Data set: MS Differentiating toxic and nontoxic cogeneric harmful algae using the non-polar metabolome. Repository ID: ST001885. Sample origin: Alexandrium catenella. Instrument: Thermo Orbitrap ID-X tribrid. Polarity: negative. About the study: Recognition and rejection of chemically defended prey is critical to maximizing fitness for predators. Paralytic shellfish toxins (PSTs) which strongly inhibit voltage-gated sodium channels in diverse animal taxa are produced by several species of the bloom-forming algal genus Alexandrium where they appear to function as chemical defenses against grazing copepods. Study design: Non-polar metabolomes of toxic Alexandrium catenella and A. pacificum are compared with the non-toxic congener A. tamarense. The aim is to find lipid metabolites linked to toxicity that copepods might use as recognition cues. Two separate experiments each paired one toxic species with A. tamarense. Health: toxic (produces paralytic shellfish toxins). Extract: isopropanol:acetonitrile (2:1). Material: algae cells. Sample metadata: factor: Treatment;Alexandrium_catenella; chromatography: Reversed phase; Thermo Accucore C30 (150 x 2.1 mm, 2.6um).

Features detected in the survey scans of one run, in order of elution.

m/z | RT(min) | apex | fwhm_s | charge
593.082 | 8.57 | 1.1e5 | 7 | -
218.989 | 8.57 | 9.5e4 | 20 | -
423.007 | 8.59 | 1.5e5 | 172 | -
433.012 | 8.59 | 1.1e5 | 50 | -
765.483 | 8.59 | 9.1e4 | 5 | -
811.464 | 8.59 | 8.5e4 | 6 | -
555.007 | 8.60 | 8.1e4 | 55 | -
192.989 | 8.62 | 1.4e5 | 121 | -
368.999 | 8.62 | 8.4e4 | 9 | -
1181.877 | 8.63 | 8.0e4 | 4 | 1
180.989 | 8.64 | 8.7e4 | 83 | -
533.043 | 8.64 | 8.6e4 | 83 | -
437.023 | 8.65 | 1.5e5 | 124 | -
204.989 | 8.65 | 1.3e5 | 156 | -
373.010 | 8.66 | 1.9e5 | 161 | -
241.011 | 8.66 | 1.2e5 | 55 | -
337.029 | 8.66 | 1.0e5 | 121 | -
401.005 | 8.66 | 8.4e4 | 17 | -
451.039 | 8.68 | 1.1e5 | 150 | -
351.008 | 8.68 | 8.4e4 | 7 | -
549.018 | 8.69 | 8.0e4 | 168 | -
291.008 | 8.69 | 1.6e5 | 90 | -
326.988 | 8.72 | 9.0e4 | 156 | -
351.008 | 8.75 | 8.4e4 | 9 | -
701.023 | 8.75 | 7.7e4 | 7 | -
520.911 | 8.79 | 1.5e5 | 3 | -
384.935 | 8.80 | 3.5e5 | 6 | -
452.923 | 8.80 | 3.3e5 | 5 | -
158.975 | 8.80 | 1.3e5 | 7 | -
306.919 | 8.80 | 8.3e4 | 4 | -
368.999 | 8.82 | 9.2e4 | 20 | -
257.052 | 8.84 | 2.8e5 | 9 | -
419.032 | 8.84 | 1.2e5 | 134 | -
226.995 | 8.84 | 1.0e5 | 52 | -
903.766 | 8.87 | 2.2e5 | 6 | 1
345.104 | 8.91 | 4.4e5 | 10 | -
877.751 | 8.91 | 1.0e5 | 4 | 1
303.057 | 8.93 | 9.8e4 | 10 | -
301.096 | 8.93 | 7.7e4 | 9 | -
180.973 | 8.94 | 3.4e5 | 32 | -
273.017 | 8.94 | 9.8e4 | 92 | -
194.989 | 8.95 | 8.6e4 | 71 | -
597.017 | 8.96 | 9.7e4 | 61 | -
344.979 | 8.96 | 9.3e4 | 4 | -
369.035 | 8.96 | 7.9e4 | 126 | -
174.956 | 8.97 | 1.1e5 | 92 | -
397.889 | 8.97 | 1.1e5 | 17 | -
370.994 | 8.97 | 8.5e4 | 56 | -
401.005 | 8.97 | 8.2e4 | 13 | -
569.022 | 8.98 | 1.2e5 | 179 | -
341.145 | 8.98 | 1.0e5 | 37 | -
449.023 | 8.98 | 8.9e4 | 119 | -
515.016 | 8.98 | 8.9e4 | 128 | -
351.008 | 8.98 | 8.2e4 | 9 | -
384.935 | 8.99 | 4.3e5 | 18 | -
467.014 | 8.99 | 9.6e4 | 114 | -
633.036 | 8.99 | 9.0e4 | 169 | -
520.911 | 9.00 | 3.4e5 | 7 | 1
385.010 | 9.00 | 9.5e4 | 60 | -
238.932 | 9.01 | 8.9e4 | 19 | -
646.856 | 9.01 | 7.9e4 | 6 | -
383.014 | 9.02 | 7.8e4 | 13 | -
442.894 | 9.03 | 1.5e5 | 8 | -
510.882 | 9.03 | 1.4e5 | 7 | -
501.036 | 9.03 | 1.1e5 | 108 | -
380.999 | 9.03 | 7.9e4 | 13 | -
656.885 | 9.04 | 1.3e5 | 6 | -
578.868 | 9.05 | 1.1e5 | 6 | -
220.984 | 9.05 | 8.1e4 | 101 | -
452.998 | 9.05 | 8.0e4 | 121 | -
300.992 | 9.06 | 1.1e5 | 118 | -
320.998 | 9.06 | 8.2e4 | 61 | -
547.059 | 9.06 | 8.1e4 | 117 | -
306.919 | 9.07 | 1.1e5 | 18 | -
254.987 | 9.09 | 8.5e4 | 56 | -
537.018 | 9.10 | 1.2e5 | 165 | -
487.020 | 9.11 | 1.6e5 | 160 | -
316.948 | 9.12 | 4.3e5 | 23 | -
517.011 | 9.12 | 8.0e4 | 105 | -
209.004 | 9.13 | 7.7e4 | 31 | -
505.011 | 9.14 | 1.3e5 | 146 | -
351.008 | 9.14 | 8.0e4 | 3 | -
1765.951 | 9.17 | 1.2e5 | 193 | -
579.027 | 9.18 | 1.0e5 | 152 | -
490.995 | 9.18 | 8.8e4 | 110 | -
611.033 | 9.19 | 9.0e4 | 74 | -
588.897 | 9.20 | 2.8e5 | 8 | -
656.885 | 9.20 | 1.4e5 | 7 | -
368.999 | 9.20 | 8.5e4 | 14 | -
158.975 | 9.21 | 1.9e5 | 17 | -
578.868 | 9.21 | 1.0e5 | 7 | -
497.025 | 9.21 | 8.3e4 | 76 | -
374.906 | 9.22 | 1.2e5 | 17 | -
440.998 | 9.22 | 1.1e5 | 132 | -
417.017 | 9.22 | 9.7e4 | 74 | -
724.873 | 9.22 | 8.2e4 | 4 | -
646.856 | 9.22 | 8.2e4 | 6 | -
405.017 | 9.22 | 1.7e5 | 165 | -
619.020 | 9.22 | 9.8e4 | 157 | -
559.020 | 9.22 | 8.1e4 | 118 | -
408.992 | 9.25 | 9.4e4 | 78 | -
356.998 | 9.25 | 8.7e4 | 12 | -
351.008 | 9.26 | 9.4e4 | 13 | -
415.021 | 9.27 | 8.4e4 | 28 | -
247.000 | 9.27 | 7.9e4 | 88 | -
323.013 | 9.28 | 1.6e5 | 127 | -
455.014 | 9.28 | 1.5e5 | 168 | -
469.030 | 9.28 | 1.4e5 | 157 | -
387.026 | 9.28 | 1.3e5 | 147 | -
479.091 | 9.28 | 1.2e5 | 6 | -
376.985 | 9.28 | 9.1e4 | 117 | -
359.065 | 9.28 | 8.5e4 | 3 | -
345.104 | 9.29 | 3.2e5 | 7 | 1
257.052 | 9.30 | 2.3e5 | 5 | -
565.047 | 9.30 | 8.9e4 | 89 | -
308.998 | 9.32 | 1.3e5 | 123 | -
391.001 | 9.35 | 1.5e5 | 161 | -
368.999 | 9.35 | 9.0e4 | 20 | -
693.036 | 9.35 | 7.8e4 | 63 | -
665.042 | 9.35 | 8.9e4 | 43 | -
581.022 | 9.35 | 8.6e4 | 33 | -
397.010 | 9.36 | 8.4e4 | 77 | -
473.005 | 9.38 | 1.2e5 | 84 | -
218.989 | 9.39 | 1.0e5 | 43 | -
615.045 | 9.40 | 8.7e4 | 20 | -
629.024 | 9.43 | 7.8e4 | 81 | -
431.012 | 9.44 | 1.0e5 | 32 | -
401.005 | 9.44 | 9.0e4 | 13 | -
765.483 | 9.45 | 9.2e4 | 3 | -
587.013 | 9.46 | 9.0e4 | 57 | -
844.595 | 9.47 | 1.2e5 | 6 | 1
531.027 | 9.47 | 8.3e4 | 68 | -
637.010 | 9.47 | 7.8e4 | 75 | -
351.008 | 9.49 | 9.7e4 | 10 | -
248.996 | 9.49 | 7.7e4 | 77 | -
437.043 | 9.50 | 9.6e4 | 9 | -
315.007 | 9.50 | 7.9e4 | 113 | -
551.037 | 9.51 | 1.4e5 | 11 | -
363.024 | 9.52 | 8.8e4 | 11 | -
257.052 | 9.53 | 1.7e5 | 8 | -
1566.967 | 9.54 | 1.1e5 | 88 | -
501.000 | 9.59 | 8.0e4 | 100 | -
661.030 | 9.60 | 9.3e4 | 79 | -
401.005 | 9.61 | 8.1e4 | 9 | -
647.014 | 9.61 | 7.6e4 | 103 | -
551.037 | 9.63 | 1.4e5 | 6 | -
465.018 | 9.64 | 1.1e5 | 166 | -
715.039 | 9.65 | 8.0e4 | 114 | -
593.082 | 9.66 | 1.6e5 | 48 | -
242.987 | 9.67 | 9.1e4 | 106 | -
389.005 | 9.67 | 7.9e4 | 45 | -
683.032 | 9.69 | 8.3e4 | 75 | -
351.008 | 9.69 | 7.8e4 | 9 | -
353.004 | 9.70 | 8.8e4 | 38 | -
747.045 | 9.70 | 7.7e4 | 24 | -
218.989 | 9.73 | 9.6e4 | 29 | -
415.001 | 9.74 | 8.0e4 | 142 | -
551.037 | 9.74 | 1.1e5 | 8 | -
547.022 | 9.78 | 9.6e4 | 133 | -
445.012 | 9.78 | 7.8e4 | 13 | -
663.026 | 9.80 | 7.8e4 | 81 | -
351.008 | 9.81 | 8.8e4 | 5 | -
565.011 | 9.83 | 9.0e4 | 33 | -
551.037 | 9.84 | 1.2e5 | 7 | 1
435.007 | 9.85 | 9.1e4 | 84 | -
563.032 | 9.86 | 8.2e4 | 126 | -
651.026 | 9.89 | 9.7e4 | 74 | -
250.995 | 9.90 | 1.1e5 | 175 | -
286.993 | 9.96 | 8.1e4 | 17 | -
401.005 | 9.98 | 8.1e4 | 27 | -
523.002 | 9.98 | 8.0e4 | 29 | -
351.008 | 10.01 | 9.0e4 | 8 | -
485.005 | 10.07 | 7.9e4 | 40 | -
332.998 | 10.11 | 1.0e5 | 174 | -
401.005 | 10.12 | 8.6e4 | 5 | -
351.008 | 10.19 | 7.8e4 | 13 | -
500.853 | 10.42 | 9.9e4 | 73 | -
368.999 | 10.42 | 8.9e4 | 8 | -
639.126 | 10.44 | 7.7e4 | 12 | -
659.071 | 10.46 | 1.0e5 | 92 | -
611.095 | 10.47 | 1.0e5 | 19 | -
173.435 | 10.62 | 8.4e4 | 7 | -
661.068 | 10.70 | 9.3e4 | 79 | -
173.435 | 10.73 | 7.7e4 | 18 | -
218.989 | 10.74 | 9.0e4 | 91 | -
638.824 | 10.88 | 9.3e4 | 32 | -
673.087 | 10.88 | 7.7e4 | 65 | -
432.865 | 10.89 | 7.9e4 | 83 | -
444.891 | 10.91 | 9.7e4 | 94 | -
706.812 | 10.93 | 9.4e4 | 80 | -
840.790 | 10.94 | 1.1e5 | 59 | -
645.056 | 10.95 | 9.8e4 | 62 | -
625.110 | 10.98 | 8.8e4 | 99 | -
578.868 | 10.99 | 3.7e5 | 97 | -
581.526 | 10.99 | 7.7e4 | 116 | -
774.799 | 11.03 | 8.4e4 | 22 | -
609.098 | 11.07 | 1.0e5 | 36 | -
318.982 | 11.20 | 8.2e4 | 37 | -
238.995 | 11.23 | 7.8e4 | 48 | -
568.839 | 11.24 | 1.3e5 | 47 | -
